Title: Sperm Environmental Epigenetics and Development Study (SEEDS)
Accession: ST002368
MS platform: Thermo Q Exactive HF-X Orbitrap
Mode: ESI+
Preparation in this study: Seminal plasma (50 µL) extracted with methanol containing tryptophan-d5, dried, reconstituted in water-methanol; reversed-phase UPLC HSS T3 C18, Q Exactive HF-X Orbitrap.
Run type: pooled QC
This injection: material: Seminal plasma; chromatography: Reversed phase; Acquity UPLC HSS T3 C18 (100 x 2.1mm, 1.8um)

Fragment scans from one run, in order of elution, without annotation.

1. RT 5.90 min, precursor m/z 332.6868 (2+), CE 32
# mz	norm. int.
59.9970	86
120.0814	999
121.0842	132
129.1027	105
130.0869	104
147.1142	153
172.6598	93
301.0868	118
315.1935	106
319.0949	286

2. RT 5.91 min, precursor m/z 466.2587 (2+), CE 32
# mz	norm. int.
70.0654	988
72.0807	190
74.0599	256
84.0444	687
84.0806	507
86.0967	612
101.0706	318
102.0550	263
110.0718	999
112.1125	166
120.0807	159
129.1024	747
130.0506	173
147.0766	210
161.0913	207
203.1027	205
213.1598	240
223.1446	657
241.1558	197
336.2294	231
354.2408	137
457.9854	190
468.7504	280
498.5781	128
539.2604	186
590.7921	184
599.7802	134
655.3187	131

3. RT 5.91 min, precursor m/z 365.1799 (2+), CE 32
# mz	norm. int.
70.0653	999
73.3036	246
80.8520	247
84.0807	452
87.6606	222
129.1033	590
149.7354	249
302.7969	432
343.1972	376
442.2820	355
458.4773	303

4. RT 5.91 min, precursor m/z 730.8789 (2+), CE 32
# mz	norm. int.
120.0809	167
129.1024	183
167.0821	16
197.1040	17
214.1260	16
216.1354	14
222.1234	23
240.1343	31
253.1185	26
279.1443	16
296.1240	17
314.1329	20
569.3092	15
590.8276	24
604.8243	56
605.3206	22
664.3621	31
664.8607	17
678.3569	56
678.8591	28
721.8727	27
722.3630	18
730.8820	999
782.4305	18
867.5215	17
892.4598	33
895.5099	17
1208.6393	15

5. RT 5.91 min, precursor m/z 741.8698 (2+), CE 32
# mz	norm. int.
120.0809	40
129.1024	46
185.4475	10
222.1240	6
588.2259	14
601.8179	12
607.3060	9
615.8154	37
616.3107	14
624.8187	8
666.8402	6
675.3486	23
675.8465	9
689.3513	12
689.8480	9
698.3546	38
698.8531	19
701.3107	7
710.8711	21
711.3691	11
724.3431	6
726.8552	8
732.8713	35
733.3587	42
733.8339	11
741.8738	999
782.4261	6
872.4725	10

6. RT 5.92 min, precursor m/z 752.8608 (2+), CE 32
# mz	norm. int.
110.0716	61
129.1024	24
237.1258	12
393.1844	14
686.3401	14
700.3398	15
700.8392	18
709.3595	15
713.3549	16
713.8374	12
721.8644	19
722.3714	14
722.8511	35
723.3388	15
725.8409	12
728.8541	28
729.3431	32
731.8546	16
734.8398	27
735.3382	29
737.8585	80
738.3450	42
742.8697	19
743.3882	19
743.8595	89
744.3487	110
744.8271	33
752.8624	999

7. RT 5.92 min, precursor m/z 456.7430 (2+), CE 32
# mz	norm. int.
70.0651	182
84.0442	47
84.0808	102
86.0965	532
88.0395	49
110.0716	519
129.1026	209
141.1033	84
156.1019	69
159.0760	53
183.1140	81
201.1236	999
202.1273	67
229.1185	130
248.1589	81
251.1497	52
266.1613	109
342.6873	57
385.2193	62
399.2298	62
428.7101	78
428.9611	58
437.2108	72
456.7428	316
565.3066	90
571.2770	63
684.3725	209
685.3646	65

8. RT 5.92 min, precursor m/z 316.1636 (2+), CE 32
# mz	norm. int.
84.0446	23
86.0966	56
101.0712	52
103.0541	21
110.0715	135
120.0809	999
121.0844	67
156.0771	302
162.0917	35
173.1286	64
207.1128	77
221.1024	34
235.1076	30
248.1151	29
249.0985	63
266.1243	35
267.1089	70
284.1355	33
316.1618	40
397.2182	45
484.2515	95
485.2513	20

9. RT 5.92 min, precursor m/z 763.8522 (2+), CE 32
# mz	norm. int.
110.0722	162
129.1024	252
378.1043	170
393.1866	361
710.3445	152
718.8393	199
719.3366	160
724.8410	227
725.3400	251
730.8295	109
731.3397	176
733.8427	480
734.3356	282
734.8325	117
739.8438	462
740.3316	384
740.8124	151
745.3704	137
745.8353	170
746.3492	305
748.8477	999
749.3400	623
749.8353	184
753.8508	142
754.3303	108
754.8492	895
755.3435	746
755.8448	382

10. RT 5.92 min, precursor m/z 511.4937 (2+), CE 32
# mz	norm. int.
84.0445	96
84.0809	149
86.0965	999
87.1003	73
101.0711	94
105.0660	59
110.0715	169
129.1023	289
142.1229	98
157.0973	70
185.0920	43
187.1443	325
188.1467	45
197.1291	132
198.1285	43
215.1393	150
216.0988	60
244.1292	44
310.2129	51
536.2715	45
536.5997	84
536.9293	46
565.6143	43
571.2908	140
571.6151	358
571.9418	176
572.2723	62
609.3066	46

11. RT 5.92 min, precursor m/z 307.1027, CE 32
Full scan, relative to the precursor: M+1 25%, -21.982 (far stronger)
# mz	norm. int.
120.0803	46
158.0187	59
160.0347	62
216.0060	41
216.0482	356
270.7704	22
302.7829	40
307.1018	999

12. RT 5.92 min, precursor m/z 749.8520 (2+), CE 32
# mz	norm. int.
120.0813	12
129.1022	42
187.4425	9
529.2678	10
688.8179	10
696.3331	9
697.3342	13
697.8309	10
701.8405	10
702.3362	9
704.8359	17
706.3345	14
710.8337	34
711.3182	22
716.8312	17
717.3271	15
719.8438	43
720.3292	22
725.8450	57
726.3324	42
731.8471	16
732.3314	21
734.8497	101
735.3329	53
740.8497	103
741.3387	68
749.8552	999
1460.7422	14

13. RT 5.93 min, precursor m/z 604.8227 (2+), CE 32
# mz	norm. int.
84.0445	43
84.0808	161
102.0552	37
112.0878	20
129.1024	375
130.1058	50
139.0859	20
141.1021	17
157.0968	22
185.0921	22
197.1029	23
214.1259	25
222.1241	41
240.1344	57
279.1476	17
434.2601	26
517.3005	19
540.3029	31
548.2820	22
581.8250	22
582.3224	18
590.8262	104
591.3253	53
595.8185	86
596.3167	50
604.8239	999
640.3461	25
969.5135	22

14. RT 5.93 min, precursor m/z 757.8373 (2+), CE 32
# mz	norm. int.
110.0723	87
120.0810	54
129.1024	244
240.1355	61
371.2034	72
372.1922	62
690.3088	49
696.3263	53
705.3165	64
711.3287	49
718.3289	63
718.8264	62
724.8131	74
727.3265	65
727.8208	56
733.3334	170
733.8260	217
734.3173	98
739.3411	55
739.8240	142
740.3134	61
742.3412	187
742.8308	263
743.3192	115
748.3536	136
748.8339	502
749.3215	238
757.8363	999

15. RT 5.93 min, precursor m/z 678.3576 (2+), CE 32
# mz	norm. int.
112.0885	17
120.0810	218
129.1024	240
139.0862	19
141.1023	16
157.0967	18
167.0818	18
185.0922	27
197.1037	24
214.1257	24
222.1241	34
240.1347	48
540.2995	16
590.8267	38
591.3278	23
595.8132	18
604.8246	90
605.3210	41
621.8203	21
640.3441	17
655.8522	16
664.3604	183
664.8629	99
669.3517	56
669.8499	34
678.3580	999
1116.5768	20
1208.6425	22

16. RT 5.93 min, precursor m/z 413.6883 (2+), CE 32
# mz	norm. int.
58.5299	112
70.0654	999
75.4236	102
84.0442	412
84.0810	533
86.0965	814
101.0720	143
110.0715	373
129.1023	623
171.1132	297
187.1436	207
201.1218	127
229.1553	236
240.1326	139
263.9734	108
282.1462	135
301.1409	376
385.4064	115

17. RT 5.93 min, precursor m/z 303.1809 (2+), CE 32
# mz	norm. int.
72.0808	76
79.5097	58
87.3018	56
90.0546	56
99.0805	86
110.0718	72
130.0663	94
132.0811	284
144.0810	376
159.0919	999
170.0599	179
248.1727	112
259.1426	100
271.1680	100
272.1635	59
280.1767	158
280.6819	109
287.1388	907

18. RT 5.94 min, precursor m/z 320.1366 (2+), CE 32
# mz	norm. int.
84.0446	136
84.0809	125
86.0965	471
132.1026	44
167.0135	44
177.0618	63
225.0168	31
232.5753	135
242.6073	40
252.1028	61
254.5902	69
260.1976	51
278.0806	47
289.1188	150
289.6126	103
290.0445	148
296.0920	43
298.1235	959
298.6248	226
308.0546	112
311.1306	207
311.6285	70
320.1367	999
335.0710	33
336.0496	104
354.0602	67
464.1436	34
482.1569	105

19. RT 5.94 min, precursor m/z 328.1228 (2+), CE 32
# mz	norm. int.
84.0445	559
84.0809	309
86.0965	999
132.1024	250
169.0614	125
240.5623	79
240.9900	106
260.1974	74
262.0840	132
266.0597	126
274.1014	93
283.1104	98
284.0687	113
288.5954	61
294.0526	281
297.1047	303
297.6000	134
305.6138	131
306.1093	736
306.6116	217
312.0640	628
313.0674	61
319.1176	97
324.0305	90
328.1221	236
351.0349	98
462.1061	81
480.1176	102

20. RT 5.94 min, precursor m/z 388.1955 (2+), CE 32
# mz	norm. int.
70.0653	129
72.0808	232
84.0446	154
84.0810	143
86.0968	134
87.0556	172
88.0400	47
102.0551	112
110.0707	57
116.0345	47
129.1028	185
133.0611	999
133.0832	61
185.0922	57
187.0718	194
203.1038	255
204.0995	151
213.0883	86
231.0976	316
241.0819	48
243.1344	54
259.0937	47
275.1044	65
358.1368	127
360.1406	256
366.1956	66
412.4589	50
473.2208	135

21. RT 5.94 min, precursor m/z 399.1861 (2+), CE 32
# mz	norm. int.
56.0501	219
70.0653	158
74.0600	999
84.0444	489
84.0806	171
86.0966	398
101.0707	175
102.0551	268
110.0719	433
133.0621	332
140.0718	323
156.0789	124
168.0667	218
185.0932	229
201.1246	253
203.1028	960
226.0792	203
231.0981	513
302.7681	127
349.2239	195
360.1409	147
399.1889	524
438.2398	155
478.2696	185
550.2423	269
567.2714	746
679.2958	163
696.3096	233

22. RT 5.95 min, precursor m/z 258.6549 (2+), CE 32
# mz	norm. int.
56.0496	257
58.0654	77
74.0605	80
82.0654	49
84.0444	999
84.0809	325
85.0290	206
86.0965	508
104.1070	134
129.1024	837
132.1029	74
147.1146	65
164.9007	68
167.0798	50
218.8686	101
222.1241	86
229.1224	103
235.6521	70
236.6409	75
240.1332	461
250.6944	82
257.1148	82
258.6563	320
260.2000	119
359.1916	79
371.2322	135
389.2406	201
390.2505	60

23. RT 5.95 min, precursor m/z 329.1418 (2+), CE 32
# mz	norm. int.
84.0445	549
84.0810	331
86.0966	999
87.0996	168
132.1023	300
167.0828	98
169.0620	164
169.0988	91
259.1240	95
268.1285	136
283.6109	93
284.0708	90
285.0721	81
291.1292	179
294.0545	113
295.0578	92
297.6077	239
298.1202	344
298.6217	82
306.6114	779
307.1123	167
311.1136	393
311.6130	112
312.0628	308
313.0675	294
319.6185	95
320.1353	718
320.6373	179

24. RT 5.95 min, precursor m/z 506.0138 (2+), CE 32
# mz	norm. int.
70.0653	272
84.0447	136
84.0810	423
86.0961	118
102.0549	76
120.0809	639
121.0831	60
129.1024	999
130.1047	76
139.0873	57
141.1030	58
222.1222	85
223.1060	87
240.1336	147
461.2112	63
476.5471	65
479.5531	63
489.5536	156
489.8807	84
490.2230	74
493.8808	57
495.2238	61
495.5569	255
495.8919	154
496.2223	121
499.5612	206
499.8940	187
500.2194	115

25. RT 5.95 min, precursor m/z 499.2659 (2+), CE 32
# mz	norm. int.
70.0653	403
72.0815	152
84.0453	343
84.0808	527
86.0867	88
86.0976	324
110.0714	887
111.0745	70
120.0822	121
129.0687	83
129.1024	999
130.0511	85
136.0760	132
156.0776	111
157.1017	90
187.1096	98
187.1455	109
216.0974	89
218.5723	79
229.2947	81
240.1379	131
484.2302	130
490.2383	338
494.0039	447
494.2394	427
561.3026	109
600.2792	128
630.2959	295

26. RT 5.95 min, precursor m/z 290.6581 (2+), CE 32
# mz	norm. int.
51.7018	63
56.0499	109
70.0651	233
84.0445	716
84.0810	123
85.0289	594
86.0960	184
110.0716	999
116.0710	513
145.0495	185
169.0608	79
171.0761	74
202.8717	110
218.8679	371
220.8818	130
235.1202	97
241.6611	63
250.6110	100
251.1529	108
259.1188	244
268.1261	202
282.1237	189
302.7918	119
338.1821	158
453.2475	123

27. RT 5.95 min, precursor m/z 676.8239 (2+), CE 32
# mz	norm. int.
101.0708	153
105.0661	573
110.0715	526
129.1022	381
131.1185	134
136.0758	459
167.0816	110
181.0612	244
199.0709	152
212.1027	177
216.0981	999
226.1583	144
235.1450	237
242.1497	205
726.3337	167
726.6659	157
750.0100	193
750.3450	179
779.1364	165
787.0211	233
787.3568	192
787.6909	107
792.6969	221
793.0319	280
793.3651	117
830.3894	424
830.7268	636
831.0656	284

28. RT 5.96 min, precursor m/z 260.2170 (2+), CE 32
# mz	norm. int.
52.5201	99
58.0655	348
61.4874	94
63.1870	99
66.3417	93
84.0446	114
84.0807	619
92.0733	91
112.1123	432
112.1283	92
113.0669	104
129.1023	186
168.9266	207
183.9123	426
185.9274	218
203.9384	302
213.9205	238
213.9599	411
227.9385	322
231.9696	248
251.7051	999
252.2041	314
260.2178	945
302.7872	216
391.2941	267

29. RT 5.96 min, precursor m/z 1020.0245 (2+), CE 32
# mz	norm. int.
142.1225	18
187.1441	43
197.1295	49
215.1382	39
216.0981	23
226.1195	19
244.1308	25
295.1416	23
310.2122	21
313.1507	19
347.2292	37
442.1960	22
462.2554	19
747.3482	20
794.8859	18
803.8880	28
804.3955	21
856.4163	81
856.9092	65
910.9690	16
967.4994	37
967.9951	33
1011.0052	35
1011.5052	26
1020.0132	999
1365.5879	24
1711.7800	30
1712.8141	18

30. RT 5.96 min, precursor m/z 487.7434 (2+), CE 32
# mz	norm. int.
70.0656	126
72.0810	67
84.0450	65
84.0808	165
102.0554	63
106.0500	364
120.0810	999
121.0849	77
129.1020	380
187.1083	143
240.1363	49
253.1204	107
302.8042	51
403.5529	54
434.2654	56
443.2390	68
444.2875	58
481.5879	61
481.9153	57
532.2761	55
540.3082	52
590.8215	85
595.8234	48
604.8248	352
605.3195	255
664.3636	77
678.3538	203
678.8584	126

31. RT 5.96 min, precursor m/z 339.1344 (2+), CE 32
# mz	norm. int.
72.0812	200
84.0443	798
84.0812	216
86.0968	291
141.0665	154
169.0965	151
262.1238	134
269.1031	212
269.5994	154
277.6114	138
278.1064	999
278.6060	283
287.1119	127
291.1136	221
291.6123	152
292.0994	554
292.6057	159
300.1213	182
300.6149	256
301.1082	922
301.6109	232
314.1188	420
314.6143	168
317.1000	217
320.0747	176
323.1271	229
387.1543	191
415.1482	133

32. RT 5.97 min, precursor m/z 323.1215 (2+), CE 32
# mz	norm. int.
84.0446	999
84.0812	235
86.0969	335
110.0718	174
141.0667	143
169.0634	185
169.0981	120
190.8714	121
194.8200	110
208.8840	226
218.8688	343
259.1204	185
268.1258	218
269.1004	229
269.6012	122
277.6093	135
278.1056	821
278.6082	265
291.1220	435
291.6170	156
292.1038	287
292.6048	142
300.6208	231
301.1108	320
308.9291	129
314.1158	146
320.0752	134
387.1517	143

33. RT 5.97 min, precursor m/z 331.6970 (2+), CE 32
# mz	norm. int.
68.0162	89
70.0653	212
75.3722	98
84.0444	203
86.0965	130
94.3283	99
110.0722	298
144.1755	112
156.0780	167
156.5936	325
175.1188	463
204.3403	105
312.1794	325
313.6908	203
322.6911	453
323.1957	164
331.6989	999
595.2365	148

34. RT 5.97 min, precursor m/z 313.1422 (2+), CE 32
# mz	norm. int.
59.8689	20
84.0442	75
84.0811	33
91.0543	164
129.1404	23
149.0227	99
169.0606	21
251.6501	21
259.1216	70
259.6260	21
265.0221	33
268.1270	48
281.0507	216
282.1188	36
283.0316	87
290.6366	68
291.1306	81
295.2198	26
297.0471	58
299.0618	999
300.0618	28

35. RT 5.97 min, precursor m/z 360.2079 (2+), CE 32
# mz	norm. int.
70.0653	70
77.5908	36
85.0281	39
110.0718	198
146.4915	37
184.0364	100
185.1031	179
195.8099	40
232.1411	81
277.1410	42
315.1964	51
322.6939	68
342.1897	47
351.2016	269
351.7038	128
360.2079	999
369.2005	195
472.5655	41

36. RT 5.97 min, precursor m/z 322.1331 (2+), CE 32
# mz	norm. int.
76.5317	256
84.0445	477
84.0821	293
86.0969	679
110.0722	835
119.0499	290
127.7843	253
136.8725	236
147.0690	315
156.0789	473
208.8867	389
218.8684	401
275.1281	744
300.1191	999
302.7769	292
304.6792	347

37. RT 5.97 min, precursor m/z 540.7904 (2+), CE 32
# mz	norm. int.
84.0443	499
84.0806	374
86.0967	543
87.0559	77
88.0397	76
101.0713	189
102.0551	93
110.0715	986
120.0815	152
129.1027	531
130.0497	152
136.0754	438
147.0773	271
156.0755	86
167.0924	102
195.0841	84
201.1232	132
302.7989	89
310.1398	92
328.1984	85
372.2266	180
441.2765	81
453.7630	103
467.7491	89
509.2577	84
535.5968	123
540.7883	999
771.4278	146

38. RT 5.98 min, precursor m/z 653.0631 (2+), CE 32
# mz	norm. int.
101.0712	164
110.0716	999
120.0811	116
129.1025	434
130.0491	289
138.0554	60
147.0763	547
156.0761	195
185.1654	64
201.1233	147
218.1131	98
319.1406	118
442.2765	63
460.2802	339
461.2723	80
545.2974	81
548.2984	144
548.7982	91
562.2892	143
562.7972	125
571.2879	76
631.3257	62
636.3168	64
643.8217	73
644.3126	91
648.3124	83
653.0692	269
714.3521	68

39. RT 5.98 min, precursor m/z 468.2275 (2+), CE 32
# mz	norm. int.
84.0444	207
84.0810	208
86.0966	819
88.0398	102
110.0715	999
129.1025	370
136.0759	823
137.0794	98
156.0770	380
159.0775	109
201.1238	452
202.0873	89
247.1075	591
248.1084	155
275.1043	136
449.5864	77
449.9133	81
455.2597	233
455.5868	493
455.9179	259
493.2838	117
493.6205	79
525.6240	72
531.6241	103
533.3013	95
682.3773	72
682.8803	205
683.3795	102

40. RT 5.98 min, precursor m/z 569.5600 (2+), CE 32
# mz	norm. int.
84.0446	724
84.0811	335
86.0965	847
87.0549	80
88.0399	88
101.0713	295
110.0715	999
129.1025	446
130.0497	80
132.1020	209
136.0766	180
173.1281	94
185.1664	94
197.1302	86
201.1239	655
216.0489	99
229.1189	104
243.1345	164
307.1025	546
630.0034	105
630.3417	96
636.0114	127
672.7043	227
673.0204	235
673.3506	94
678.3622	105
678.6997	107
715.7184	118

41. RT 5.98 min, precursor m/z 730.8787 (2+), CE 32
# mz	norm. int.
105.0664	21
110.0713	77
120.0807	136
129.1023	185
138.0549	28
167.0835	16
171.1167	16
181.0599	17
185.0932	25
216.0989	32
222.1250	29
240.1351	23
253.1168	19
302.8086	19
314.1353	22
590.8196	17
604.8293	56
605.3289	28
611.3234	16
664.3672	35
664.8594	24
678.3534	62
716.3445	20
721.8788	32
722.3516	24
724.3423	17
730.8850	999
892.4577	48

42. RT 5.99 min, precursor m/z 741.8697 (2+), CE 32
# mz	norm. int.
110.0715	351
126.4765	43
129.1026	200
216.7635	58
302.7561	48
302.8221	88
724.3601	51
726.3381	58
732.8673	69
733.3590	70
741.8776	999

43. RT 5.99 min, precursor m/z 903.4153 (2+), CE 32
# mz	norm. int.
129.1023	34
156.1031	19
201.1234	153
216.0960	20
225.0968	16
229.1189	23
253.0926	68
292.1299	26
293.1087	22
368.1178	16
567.2520	18
595.2467	19
674.8242	60
675.3212	34
710.2759	37
812.8821	21
813.3795	23
845.8984	16
846.4020	16
894.4107	34
894.9015	64
895.3988	43
903.4128	999
910.4728	18
1096.5579	47
1097.5515	19
1211.5946	36
1212.5775	20

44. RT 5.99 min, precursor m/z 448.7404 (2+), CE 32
# mz	norm. int.
72.0810	407
74.0601	54
84.0445	156
84.0810	167
86.0967	162
88.0394	80
110.0714	999
111.0740	39
129.1025	123
130.0657	53
136.0752	89
141.1023	45
155.1182	39
159.0919	74
183.1147	44
195.0885	54
201.1234	145
213.0984	212
251.1159	50
269.1239	92
286.1517	73
397.2283	83
411.2243	68
448.7415	580
557.3327	38
585.3136	72
656.3945	94
684.3859	116

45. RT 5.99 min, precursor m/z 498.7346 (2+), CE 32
# mz	norm. int.
72.0807	78
84.0445	387
84.0810	138
86.0964	221
110.0715	559
129.0665	262
129.1020	222
136.0758	740
156.0769	292
187.1072	89
195.0773	70
201.1240	180
212.1034	79
215.1027	71
240.0971	168
247.1095	53
279.0989	54
434.2159	101
454.9283	95
455.2646	56
492.6230	87
498.7352	999
530.9618	157
531.2944	143
532.7993	64
585.3190	167
585.6508	100
681.8918	77

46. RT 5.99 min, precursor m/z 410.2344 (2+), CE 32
# mz	norm. int.
84.0451	44
84.0809	457
110.0714	120
129.1024	258
130.0864	94
147.1134	68
167.0913	17
195.0852	67
240.1343	28
297.1797	18
315.1979	42
332.1920	36
333.2021	23
392.7154	18
401.2341	58
401.7262	26
410.2348	999
424.2602	27
442.2695	94
460.2812	169
461.2813	33
469.2498	30
527.2835	37
545.2930	43
655.3496	32
656.3392	25
673.3513	19
691.3724	21

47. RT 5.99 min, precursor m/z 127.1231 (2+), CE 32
# mz	norm. int.
55.0179	31
55.0541	37
57.0334	21
57.0443	40
71.0484	43
80.9916	38
81.0331	33
81.0437	23
81.0691	44
82.0651	368
84.0808	204
86.0596	31
95.0073	94
95.0212	24
99.0033	136
99.0421	40
100.0763	73
109.0275	76
109.0634	50
110.0591	23
111.0219	39
113.0190	999
127.1215	37
130.9807	22

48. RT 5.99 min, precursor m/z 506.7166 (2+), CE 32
# mz	norm. int.
72.0809	256
84.0442	314
84.0806	300
86.0964	411
88.0396	87
102.0541	68
106.0499	137
110.0716	792
120.0812	614
129.1025	280
136.0760	215
141.0663	72
159.0770	104
186.1248	73
197.1287	127
201.1243	92
290.1460	219
311.1537	185
347.6556	330
348.1575	114
368.6684	360
369.1758	98
377.6742	93
433.1884	77
442.1972	172
497.7092	225
498.2067	132
506.7147	999

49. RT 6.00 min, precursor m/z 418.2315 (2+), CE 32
# mz	norm. int.
72.0808	550
84.0802	352
86.0972	345
100.9321	321
110.0718	629
128.0708	999
129.1017	353
144.4600	294
145.0983	402
217.3287	320
302.7935	467
460.2776	407
522.2109	308

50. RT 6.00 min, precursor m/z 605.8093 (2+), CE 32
# mz	norm. int.
84.0445	198
84.0807	175
86.0965	494
87.0553	67
88.0395	72
101.0712	92
110.0715	999
129.1024	197
136.0756	297
141.1026	96
169.0981	78
186.1237	261
199.1804	196
201.1227	84
214.1196	65
237.1281	93
482.7509	77
643.2913	75
643.6281	65
678.8422	67
703.3583	173
703.6130	230
703.8655	185
704.1160	111
731.3376	149
731.6577	149
731.9932	74
752.3730	66

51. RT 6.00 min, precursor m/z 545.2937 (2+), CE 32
# mz	norm. int.
84.0445	211
84.0809	251
86.0965	999
101.0713	141
104.0527	140
110.0715	773
129.1023	446
156.0770	217
157.0978	157
183.1134	194
185.0913	113
187.1440	226
195.0862	138
211.1073	102
223.1555	95
251.1510	124
294.1441	124
312.1554	191
397.2409	103
545.3008	237
549.9146	171
550.2473	114
579.2554	102
584.9291	880
585.2582	675
585.5873	402
585.9148	108
828.3508	144
